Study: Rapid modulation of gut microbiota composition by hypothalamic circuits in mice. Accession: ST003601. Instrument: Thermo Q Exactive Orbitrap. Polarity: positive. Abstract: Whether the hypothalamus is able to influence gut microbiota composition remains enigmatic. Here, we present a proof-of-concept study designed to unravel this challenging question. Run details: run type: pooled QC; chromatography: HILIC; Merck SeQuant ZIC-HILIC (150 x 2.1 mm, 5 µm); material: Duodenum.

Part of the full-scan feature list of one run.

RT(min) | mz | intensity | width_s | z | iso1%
3.55 | 373.2076 | 7.9e4 | 16 | - | -
3.55 | 244.1288 | 7.5e4 | 16 | - | -
3.55 | 257.1494 | 5.2e4 | 16 | - | -
3.55 | 317.1889 | 4.9e4 | 33 | - | -
3.55 | 471.3052 | 4.3e4 | 29 | - | -
3.55 | 95.0632 | 4.1e4 | 49 | - | -
3.60 | 228.2683 | 1.5e6 | 20 | 1 | 14
3.60 | 353.0830 | 1.2e6 | 16 | 1 | 13
3.60 | 74.0964 | 1.0e6 | 65 | - | -
3.60 | 180.1381 | 4.4e5 | 20 | 1 | 12
3.60 | 454.2655 | 3.3e5 | 20 | 1 | 19
3.60 | 340.3205 | 2.7e5 | 10 | - | -
3.60 | 367.2374 | 1.5e5 | 10 | - | -
3.60 | 240.1227 | 1.3e5 | 16 | - | -
3.60 | 413.2389 | 1.2e5 | 20 | - | -
3.60 | 486.2916 | 1.1e5 | 29 | - | -
3.60 | 272.1127 | 7.1e4 | 20 | - | -
3.60 | 588.2982 | 6.6e4 | 13 | - | -
3.60 | 488.2166 | 6.4e4 | 16 | - | -
3.60 | 276.1008 | 4.9e4 | 20 | - | -
3.60 | 305.0796 | 4.0e4 | 13 | - | -
3.60 | 444.2446 | 3.9e4 | 29 | - | -
3.60 | 290.1230 | 3.8e4 | 13 | - | -
3.60 | 83.0498 | 3.7e4 | 46 | - | -
3.60 | 136.0869 | 3.6e4 | 23 | - | -
3.66 | 84.0574 | 5.3e5 | 20 | - | -
3.66 | 83.0577 | 4.9e5 | 26 | - | -
3.66 | 228.2319 | 3.5e5 | 10 | - | -
3.66 | 140.0705 | 3.0e5 | 13 | - | -
3.66 | 343.1970 | 2.5e5 | 20 | - | -
3.66 | 83.0804 | 2.1e5 | 29 | - | -
3.66 | 331.1606 | 1.5e5 | 20 | - | -
3.66 | 393.1510 | 1.0e5 | 13 | - | -
3.66 | 286.1393 | 8.3e4 | 16 | - | -
3.66 | 358.3310 | 7.6e4 | 20 | - | -
3.66 | 759.4336 | 7.6e4 | 16 | - | -
3.66 | 399.2234 | 6.7e4 | 20 | - | -
3.66 | 372.2322 | 6.0e4 | 42 | - | -
3.66 | 504.2072 | 4.2e4 | 16 | - | -
3.66 | 125.0709 | 3.7e4 | 42 | - | -
